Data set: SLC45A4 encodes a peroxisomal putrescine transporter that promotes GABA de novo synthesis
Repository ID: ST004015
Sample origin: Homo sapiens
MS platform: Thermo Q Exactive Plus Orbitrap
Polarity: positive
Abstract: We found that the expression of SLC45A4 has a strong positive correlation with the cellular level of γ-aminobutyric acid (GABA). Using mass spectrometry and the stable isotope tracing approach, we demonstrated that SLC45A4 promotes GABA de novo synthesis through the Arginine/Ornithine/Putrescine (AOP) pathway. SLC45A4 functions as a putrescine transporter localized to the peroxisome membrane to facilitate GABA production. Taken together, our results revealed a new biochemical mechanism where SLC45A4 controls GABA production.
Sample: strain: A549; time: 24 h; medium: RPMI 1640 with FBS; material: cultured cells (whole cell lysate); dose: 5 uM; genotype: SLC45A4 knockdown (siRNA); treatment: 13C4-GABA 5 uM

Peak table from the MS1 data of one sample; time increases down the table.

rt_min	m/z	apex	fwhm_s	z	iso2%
2.12	838.557	8.7e4	4	-	-
2.12	844.651	7.4e4	6	-	-
2.12	385.753	7.2e4	7	-	-
2.12	156.102	6.7e4	9	-	-
2.12	86.061	6.5e4	287	-	-
2.12	343.357	6.1e4	3	-	-
2.12	190.050	5.6e4	214	-	-
2.13	725.556	2.7e5	6	-	-
2.13	762.529	2.5e5	5	1	-
2.13	399.769	1.6e5	6	2	-
2.13	345.830	9.5e4	5	-	-
2.13	880.588	8.5e4	5	-	-
2.13	258.279	8.2e4	3	-	-
2.13	797.585	7.3e4	5	-	-
2.13	284.206	5.3e4	3	-	-
2.13	318.300	4.9e4	2	-	-
2.14	157.035	4.5e4	2	-	-
2.15	291.252	6.2e4	200	-	-
2.15	174.149	1.6e5	63	-	-
2.15	380.163	7.5e4	5	-	-
2.15	392.347	6.6e4	9	-	-
2.15	146.019	5.3e4	16	-	-
2.16	226.180	2.2e5	81	-	-
2.16	120.048	1.4e5	6	-	-
2.16	726.561	8.5e4	5	-	-
2.16	266.173	5.5e4	9	-	-
2.16	80.021	2.5e5	8	-	-
2.16	176.989	5.6e4	7	-	-
2.16	239.175	5.4e4	4	-	-
2.17	218.015	2.3e5	9	-	-
2.17	159.185	4.2e4	46	-	-
2.17	289.248	1.6e5	5	-	-
2.18	173.078	2.1e5	63	-	-
2.18	431.383	1.4e5	61	1	-
2.18	114.128	1.1e5	62	-	-
2.18	302.243	9.8e4	5	-	-
2.18	239.665	4.7e4	12	-	-
2.19	211.012	1.0e5	12	-	-
2.19	239.977	6.7e4	42	-	-
2.19	384.207	6.2e4	46	-	-
2.19	168.154	5.5e4	5	-	-
2.19	202.000	4.5e4	60	-	-
2.19	239.088	3.8e4	58	-	-
2.19	325.143	3.3e4	224	-	-
2.21	143.995	1.0e5	64	-	-
2.21	158.165	5.2e4	57	-	-
2.21	102.034	4.1e4	28	-	-
2.21	167.055	3.6e4	2	-	-
2.21	265.176	3.0e4	57	-	-
2.21	196.154	2.1e5	61	-	-
2.21	247.166	1.6e5	99	-	-
2.21	125.107	8.8e4	7	-	-
2.21	149.013	6.7e4	56	-	-
2.21	262.164	3.6e4	61	-	-
2.21	120.056	2.9e4	3	-	-
2.22	203.223	1.9e5	15	-	-
2.22	129.139	6.1e4	28	-	-
2.22	144.138	3.7e4	5	-	-
2.22	228.159	3.0e4	2	-	-
2.23	187.191	6.1e4	18	-	-
2.23	180.138	3.5e4	231	-	-
2.23	208.024	3.0e4	16	-	-
2.23	280.175	3.0e4	7	-	-
2.23	263.984	5.3e4	39	-	-
2.24	162.008	3.3e4	9	-	-
2.24	112.087	3.0e4	7	-	-
2.24	130.086	7.7e4	30	-	-
2.24	245.971	2.9e4	3	-	-
2.25	408.308	5.0e4	59	-	-
2.25	107.120	4.0e4	13	-	-
2.25	365.135	6.0e4	62	-	-
2.25	329.243	4.6e4	60	-	-
2.25	225.997	4.4e4	57	-	-
2.26	337.104	7.1e4	60	-	-
2.26	100.087	5.0e4	62	-	-
2.27	444.379	1.2e5	60	1	-
2.27	147.168	7.5e4	37	-	-
2.27	344.984	8.3e4	30	-	-
2.27	278.955	4.5e4	47	-	-
2.28	129.094	1.4e5	7	-	-
2.28	296.956	4.7e4	54	-	-
2.28	378.959	3.7e4	39	-	-
2.28	206.027	1.8e5	58	-	-
2.28	302.973	6.3e4	29	-	-
2.28	225.196	3.4e4	22	-	-
2.28	245.042	3.0e4	47	-	-
2.29	157.083	5.7e4	58	-	-
2.29	401.206	5.0e4	60	-	-
2.29	404.992	3.7e4	48	-	-
2.29	182.009	3.0e4	18	-	-
2.29	132.065	2.9e4	5	-	-
2.30	128.953	1.6e5	32	-	-
2.30	247.003	1.2e5	56	-	-
2.30	107.967	1.3e5	56	-	-
2.31	228.159	2.9e4	9	-	-
2.31	275.232	3.5e4	4	-	-
2.31	133.101	2.9e4	8	-	-
2.32	240.975	4.4e4	57	-	-
2.33	230.175	6.7e4	9	-	-
2.33	141.998	3.8e4	60	-	-
2.33	240.999	3.4e4	54	-	-
2.33	419.274	1.7e5	60	-	-
2.33	436.341	8.3e4	60	-	-
2.33	324.216	3.0e4	3	-	-
2.34	223.008	1.2e5	58	-	-
2.34	193.002	3.1e4	55	-	-
2.35	158.996	9.7e4	62	-	-
2.35	423.944	3.5e4	53	-	-
2.36	175.001	1.0e5	62	-	-
2.36	347.958	3.1e4	34	-	-
2.37	364.016	5.6e4	55	-	-
2.37	413.265	3.5e4	9	-	-
2.39	176.996	4.7e4	59	-	-
2.40	324.216	3.0e4	46	-	-
2.41	97.076	1.4e5	9	-	-
2.41	227.069	2.9e4	14	-	-
2.42	296.242	4.2e4	59	-	-
2.42	339.970	3.0e4	32	-	-
2.43	202.180	1.4e5	14	-	-
2.43	242.052	9.8e4	64	-	-
2.43	181.982	4.0e4	58	-	-
2.44	201.026	1.2e5	62	-	-
2.44	101.116	3.5e4	61	-	-
2.45	198.989	1.5e5	58	-	-
2.45	420.970	1.2e5	44	-	-
2.45	177.007	4.3e4	59	-	-
2.45	285.188	3.0e4	9	-	-
2.45	233.078	6.8e4	59	-	-
2.45	301.212	4.7e4	200	-	-
2.46	265.955	1.5e5	55	-	-
2.47	228.159	3.0e4	4	-	-
2.47	132.089	2.9e4	15	-	-
2.47	130.123	3.1e4	53	-	-
2.49	170.081	2.7e5	10	-	-
2.49	339.017	2.2e5	60	1	-
2.49	552.909	4.5e4	36	-	-
2.49	320.896	3.6e4	50	-	-
2.50	379.993	1.2e5	57	-	-
2.50	389.214	4.7e4	60	-	-
2.50	107.120	3.1e4	22	-	-
2.51	162.907	4.7e4	56	-	-
2.51	112.087	3.1e4	38	-	-
2.52	260.044	5.2e4	57	-	-
2.53	496.956	5.3e4	54	-	-
2.53	344.227	3.1e4	8	-	-
2.53	289.292	2.9e4	10	-	-
2.53	84.064	3.3e4	77	-	-
2.54	200.033	9.7e4	39	-	-
2.56	139.018	6.0e4	61	-	-
2.56	183.032	5.5e4	61	-	-
2.56	165.001	2.9e4	24	-	-
2.57	224.979	1.8e5	55	-	-
2.57	238.937	3.2e4	40	-	-
2.57	215.157	3.1e4	191	-	-
2.58	214.180	3.0e4	22	-	-
2.58	218.033	1.8e5	65	-	-
2.59	342.975	3.3e4	46	-	-
2.59	341.941	5.3e4	54	-	-
2.59	266.005	3.4e4	46	-	-
2.61	382.968	6.3e4	55	-	-
2.61	229.068	3.1e4	53	-	-
2.61	243.083	3.4e4	64	-	-
2.61	225.196	3.0e4	14	-	-
2.63	325.019	3.3e4	42	-	-
2.63	285.188	2.9e4	8	-	-
2.63	97.992	4.6e4	61	-	-
2.64	216.159	3.0e4	13	-	-
2.64	279.919	6.7e4	54	-	-
2.64	337.983	3.3e4	52	-	-
2.64	342.263	3.2e4	7	-	-
2.64	229.235	2.9e4	26	-	-
2.65	340.996	8.0e4	55	-	-
2.66	89.108	4.1e4	58	-	-
2.66	296.170	3.0e4	5	-	-
2.66	186.043	2.9e4	38	-	-
2.67	322.989	5.6e4	54	-	-
2.67	367.237	3.9e4	70	-	-
2.67	101.079	3.1e4	46	-	-
2.69	168.052	3.3e4	53	-	-
2.69	322.005	3.1e4	52	-	-
2.70	168.065	1.4e5	10	-	-
2.70	150.055	4.3e4	9	-	-
2.71	142.122	3.5e4	28	-	-
2.71	147.080	6.6e4	199	-	-
2.73	213.970	4.7e4	53	-	-
2.75	202.013	3.6e4	47	-	-
2.75	116.986	3.4e4	54	-	-
2.76	455.979	4.4e4	53	-	-
2.77	204.016	4.7e4	60	-	-
2.78	286.248	3.1e4	49	-	-
2.79	363.227	3.0e4	57	-	-
2.82	132.987	3.3e4	10	-	-
2.83	341.991	4.5e4	54	-	-
2.83	167.964	4.1e4	58	-	-
2.83	159.015	3.5e4	60	-	-
2.84	256.964	6.5e4	58	-	-
2.84	366.962	3.5e4	11	-	-
2.84	214.987	9.3e4	23	-	-
2.84	249.999	6.4e4	12	-	-
2.84	339.970	3.0e4	5	-	-
